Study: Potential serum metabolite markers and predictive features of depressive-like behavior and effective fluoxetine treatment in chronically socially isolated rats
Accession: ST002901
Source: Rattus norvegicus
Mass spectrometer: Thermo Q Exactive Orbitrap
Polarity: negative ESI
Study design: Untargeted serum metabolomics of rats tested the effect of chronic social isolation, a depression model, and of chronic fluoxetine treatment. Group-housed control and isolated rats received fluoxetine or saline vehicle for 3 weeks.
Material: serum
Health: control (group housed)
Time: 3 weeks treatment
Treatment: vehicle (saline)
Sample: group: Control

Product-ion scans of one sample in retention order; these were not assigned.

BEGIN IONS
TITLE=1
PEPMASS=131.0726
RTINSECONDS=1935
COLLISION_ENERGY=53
99.3096 999
117.8282 881
72.0782 880
70.1553 843
91.9742 843
93.8167 745
50.2649 690
END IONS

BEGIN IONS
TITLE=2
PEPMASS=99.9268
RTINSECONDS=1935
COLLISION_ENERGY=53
99.9271 999
94.5008 644
68.8102 598
50.6443 523
53.7488 453
END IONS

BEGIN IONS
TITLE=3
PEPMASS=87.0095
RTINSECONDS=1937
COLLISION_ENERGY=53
87.0098 999
59.6699 878
END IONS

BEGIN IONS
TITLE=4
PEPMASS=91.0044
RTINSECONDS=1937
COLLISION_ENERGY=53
86.5410 999
64.0648 762
76.6795 719
END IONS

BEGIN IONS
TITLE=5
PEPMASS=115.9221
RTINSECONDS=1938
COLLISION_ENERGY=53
55.8343 999
70.9200 984
99.9270 837
56.5807 701
62.5494 699
57.8922 689
END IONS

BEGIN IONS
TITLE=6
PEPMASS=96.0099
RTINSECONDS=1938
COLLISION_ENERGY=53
68.0141 999
96.0100 436
79.9529 324
55.4531 322
END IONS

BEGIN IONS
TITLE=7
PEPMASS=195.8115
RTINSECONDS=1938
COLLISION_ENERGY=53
160.8436 999
148.8049 558
193.1128 507
65.4904 503
76.2346 479
72.7881 469
73.7609 465
62.7667 424
54.7281 408
END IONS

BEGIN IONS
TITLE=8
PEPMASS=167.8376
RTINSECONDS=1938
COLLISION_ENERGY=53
117.8426 999
63.1081 853
137.9585 849
82.5456 825
76.4920 811
72.0889 803
60.5233 717
END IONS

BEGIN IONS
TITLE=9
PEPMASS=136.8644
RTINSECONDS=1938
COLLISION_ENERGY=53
93.0356 999
53.9851 883
85.5380 881
END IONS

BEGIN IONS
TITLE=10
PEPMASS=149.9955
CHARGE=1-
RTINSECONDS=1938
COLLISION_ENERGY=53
91.9754 999
89.5275 883
64.5943 752
56.3039 672
58.2525 671
END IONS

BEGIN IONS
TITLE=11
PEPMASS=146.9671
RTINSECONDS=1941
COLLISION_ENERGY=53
61.9882 999
139.0663 37
140.9341 36
64.0905 28
END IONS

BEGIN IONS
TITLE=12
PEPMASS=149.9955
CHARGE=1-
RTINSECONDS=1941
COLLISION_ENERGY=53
149.9957 999
106.0063 863
96.0944 608
124.3091 587
94.3929 572
79.2582 565
64.1943 529
END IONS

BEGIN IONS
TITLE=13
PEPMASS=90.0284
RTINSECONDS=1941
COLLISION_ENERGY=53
90.0284 999
53.1703 201
66.3716 178
79.1820 164
60.8405 159
END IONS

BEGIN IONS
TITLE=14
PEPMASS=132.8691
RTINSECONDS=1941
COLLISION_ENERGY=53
132.8694 999
130.2542 401
88.1684 390
128.5388 384
62.2005 319
54.6096 314
56.8411 310
END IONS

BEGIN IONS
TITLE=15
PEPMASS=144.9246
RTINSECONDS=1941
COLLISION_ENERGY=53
91.9750 999
54.9185 629
56.1975 600
56.7044 544
END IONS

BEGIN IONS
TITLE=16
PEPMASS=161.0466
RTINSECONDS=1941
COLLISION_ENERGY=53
111.5843 999
153.3177 962
143.4531 881
85.3904 866
50.3945 814
END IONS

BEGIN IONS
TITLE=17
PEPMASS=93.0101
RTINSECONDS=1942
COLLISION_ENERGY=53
93.0102 999
64.5635 624
72.3230 592
81.4228 569
90.7663 567
64.2748 536
61.7649 520
66.0604 506
END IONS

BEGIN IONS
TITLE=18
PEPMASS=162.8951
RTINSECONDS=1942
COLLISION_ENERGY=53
61.9884 999
113.0190 894
60.0193 626
END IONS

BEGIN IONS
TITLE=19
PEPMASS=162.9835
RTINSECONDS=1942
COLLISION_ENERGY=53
76.7639 999
84.6719 970
93.0836 951
89.1058 934
76.3101 873
68.3771 828
END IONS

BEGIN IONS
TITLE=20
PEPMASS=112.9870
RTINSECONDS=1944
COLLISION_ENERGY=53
68.9958 999
95.6234 329
84.9088 317
58.8572 291
63.3660 285
64.2865 284
95.6011 279
54.6117 248
63.6268 242
END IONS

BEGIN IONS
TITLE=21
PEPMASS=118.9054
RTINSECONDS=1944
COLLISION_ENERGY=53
82.0564 999
111.0548 840
112.4259 833
51.7410 829
76.1107 810
68.8227 773
50.2190 759
57.2834 729
52.1622 642
END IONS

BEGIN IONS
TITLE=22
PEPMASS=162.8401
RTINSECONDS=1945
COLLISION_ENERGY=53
162.8398 999
157.0582 696
94.9941 686
99.1324 632
51.0759 530
END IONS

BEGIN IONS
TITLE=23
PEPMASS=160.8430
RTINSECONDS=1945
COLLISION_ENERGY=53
117.5108 999
160.8432 994
137.9373 741
62.9412 717
50.2217 536
END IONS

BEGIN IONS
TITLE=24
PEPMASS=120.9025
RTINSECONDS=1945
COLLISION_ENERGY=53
103.5619 999
71.8545 997
71.6269 900
70.6199 856
END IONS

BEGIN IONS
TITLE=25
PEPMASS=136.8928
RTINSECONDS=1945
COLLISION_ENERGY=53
93.0354 999
136.8928 738
86.8811 375
END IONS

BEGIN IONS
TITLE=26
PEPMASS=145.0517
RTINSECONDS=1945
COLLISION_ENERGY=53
105.3703 999
115.3367 947
64.4993 831
87.6038 790
75.9876 765
65.4434 749
59.3220 697
52.7542 675
50.4976 661
END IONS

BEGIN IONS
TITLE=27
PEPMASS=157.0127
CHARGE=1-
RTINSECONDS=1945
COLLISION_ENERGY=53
68.0594 999
71.8166 992
133.6093 955
57.9796 823
52.6400 816
64.8962 771
59.1538 765
62.7066 742
END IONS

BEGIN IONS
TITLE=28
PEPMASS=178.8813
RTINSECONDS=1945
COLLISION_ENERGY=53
57.9754 999
91.9762 772
159.0581 753
155.0629 716
END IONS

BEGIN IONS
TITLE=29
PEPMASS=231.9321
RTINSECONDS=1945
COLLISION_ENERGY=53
129.3771 999
53.9576 868
83.3371 814
82.8380 806
51.7461 715
80.0222 712
65.8742 706
52.6402 665
END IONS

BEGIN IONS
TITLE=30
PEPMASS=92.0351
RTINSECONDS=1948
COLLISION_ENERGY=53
92.0351 999
71.4764 347
88.4258 341
74.2077 336
50.3075 331
73.8091 330
END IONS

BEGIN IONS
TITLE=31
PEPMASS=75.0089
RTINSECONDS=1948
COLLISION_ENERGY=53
75.0089 999
END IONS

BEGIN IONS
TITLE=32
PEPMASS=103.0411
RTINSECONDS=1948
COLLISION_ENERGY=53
103.0411 999
64.0449 643
68.0870 613
58.0871 541
END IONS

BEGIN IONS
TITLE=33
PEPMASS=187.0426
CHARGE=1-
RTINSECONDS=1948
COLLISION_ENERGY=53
115.0221 999
187.0427 527
119.8895 372
55.2770 277
56.4578 272
END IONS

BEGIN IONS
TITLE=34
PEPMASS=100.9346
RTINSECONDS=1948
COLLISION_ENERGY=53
91.9744 999
100.9349 675
87.0936 627
END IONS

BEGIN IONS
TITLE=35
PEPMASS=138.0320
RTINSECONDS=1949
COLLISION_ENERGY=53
133.0118 999
69.6903 959
109.1371 950
END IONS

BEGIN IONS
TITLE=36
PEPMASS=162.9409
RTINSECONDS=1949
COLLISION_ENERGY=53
118.1689 999
116.8086 969
97.4468 936
115.4011 910
65.6029 833
66.2855 830
END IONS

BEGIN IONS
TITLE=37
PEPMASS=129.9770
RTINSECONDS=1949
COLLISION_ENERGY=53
87.2939 999
125.6330 921
61.9883 915
91.9756 904
77.9585 880
END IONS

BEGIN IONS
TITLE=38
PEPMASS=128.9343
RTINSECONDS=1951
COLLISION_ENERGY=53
84.9434 999
109.1773 783
107.0918 745
109.1845 721
62.3770 686
98.8988 681
108.6125 660
55.3615 645
60.3100 593
END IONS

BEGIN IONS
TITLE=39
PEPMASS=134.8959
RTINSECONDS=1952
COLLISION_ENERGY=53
134.8960 999
99.9271 359
116.0511 270
END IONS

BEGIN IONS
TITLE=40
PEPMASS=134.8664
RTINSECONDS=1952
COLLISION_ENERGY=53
134.8666 999
99.9270 494
125.0899 222
62.8977 190
END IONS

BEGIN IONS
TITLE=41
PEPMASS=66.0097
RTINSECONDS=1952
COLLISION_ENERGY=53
66.0098 999
61.1039 62
END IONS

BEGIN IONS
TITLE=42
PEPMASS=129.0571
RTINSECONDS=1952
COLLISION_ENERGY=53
91.9750 999
80.4168 987
79.5902 896
107.6663 887
90.9588 833
60.0234 819
67.3441 810
END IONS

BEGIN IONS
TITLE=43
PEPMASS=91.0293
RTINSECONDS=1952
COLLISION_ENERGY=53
54.0340 999
67.9338 861
END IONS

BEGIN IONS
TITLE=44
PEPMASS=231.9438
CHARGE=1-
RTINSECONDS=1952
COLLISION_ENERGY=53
123.1489 999
185.8847 995
61.9883 992
136.9767 932
92.0370 887
64.0414 860
END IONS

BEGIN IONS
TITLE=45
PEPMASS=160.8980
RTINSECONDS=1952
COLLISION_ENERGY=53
116.2337 999
140.7824 995
77.8566 961
59.4095 878
56.7796 822
END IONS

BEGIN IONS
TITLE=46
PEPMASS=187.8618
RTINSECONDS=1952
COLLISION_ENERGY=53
91.9754 999
141.8696 904
146.1938 835
105.0668 832
149.0759 811
END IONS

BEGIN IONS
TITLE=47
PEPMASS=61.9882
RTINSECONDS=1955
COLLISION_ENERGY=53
61.9883 999
END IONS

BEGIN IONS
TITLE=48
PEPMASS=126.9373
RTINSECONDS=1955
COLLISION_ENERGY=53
82.9465 999
90.5113 634
67.8610 541
102.4977 526
54.0861 443
END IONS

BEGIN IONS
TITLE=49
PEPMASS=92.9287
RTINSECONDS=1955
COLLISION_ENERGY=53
65.0146 999
64.0063 659
58.0656 551
50.9495 468
END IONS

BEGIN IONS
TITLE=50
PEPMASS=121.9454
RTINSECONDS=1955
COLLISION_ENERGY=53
61.9883 999
89.3207 180
88.0270 178
97.4912 160
89.8789 159
62.2662 146
END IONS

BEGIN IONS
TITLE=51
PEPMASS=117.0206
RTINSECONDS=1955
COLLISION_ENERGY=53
99.9270 999
113.9096 146
60.0514 125
END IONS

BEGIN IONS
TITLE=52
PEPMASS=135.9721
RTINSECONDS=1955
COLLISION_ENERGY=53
91.9730 999
94.9930 680
52.0426 665
61.9884 659
END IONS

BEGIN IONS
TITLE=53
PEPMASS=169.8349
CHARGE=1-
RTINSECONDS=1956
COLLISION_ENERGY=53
91.9734 999
134.8667 852
94.8516 840
124.4608 722
65.2835 647
50.7192 626
71.4742 617
60.5788 579
END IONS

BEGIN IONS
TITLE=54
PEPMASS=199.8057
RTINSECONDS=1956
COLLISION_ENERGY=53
78.8067 999
185.3581 994
59.5260 936
116.3764 922
196.5325 891
61.9747 889
77.4225 885
73.2701 858
62.5119 821
59.7401 785
56.2331 766
END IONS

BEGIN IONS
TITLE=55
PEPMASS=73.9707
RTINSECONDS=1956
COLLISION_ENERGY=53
54.5029 999
69.8971 938
END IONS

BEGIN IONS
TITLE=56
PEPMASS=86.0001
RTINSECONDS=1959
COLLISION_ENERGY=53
86.0002 999
69.7354 214
70.5682 196
51.8966 174
END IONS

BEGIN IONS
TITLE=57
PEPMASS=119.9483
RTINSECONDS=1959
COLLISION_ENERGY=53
61.9882 999
77.9386 55
65.3141 49
57.5614 48
58.2141 48
58.8516 46
END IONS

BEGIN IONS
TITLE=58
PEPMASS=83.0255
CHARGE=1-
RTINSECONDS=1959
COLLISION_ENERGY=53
83.0256 999
72.0633 490
79.0187 424
71.6658 399
59.4195 373
END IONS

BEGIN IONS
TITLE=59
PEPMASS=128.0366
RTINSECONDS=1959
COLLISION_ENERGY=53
101.1992 999
END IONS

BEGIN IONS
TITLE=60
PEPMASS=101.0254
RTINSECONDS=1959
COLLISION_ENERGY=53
91.9719 999
59.8438 730
63.5082 708
60.6101 638
59.9443 636
END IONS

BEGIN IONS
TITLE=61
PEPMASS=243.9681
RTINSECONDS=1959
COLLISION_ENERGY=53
99.9269 999
132.0065 387
104.1327 386
68.8849 373
86.0358 370
79.8811 344
112.9270 333
64.0287 331
END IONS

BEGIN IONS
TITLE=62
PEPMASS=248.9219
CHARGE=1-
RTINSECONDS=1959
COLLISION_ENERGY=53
220.8363 999
77.8853 928
52.0568 854
70.0375 837
END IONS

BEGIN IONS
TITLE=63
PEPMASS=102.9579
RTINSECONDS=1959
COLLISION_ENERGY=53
81.7867 999
93.4160 916
63.7912 847
67.5659 785
88.1352 784
100.1778 775
81.2599 730
50.8054 663
END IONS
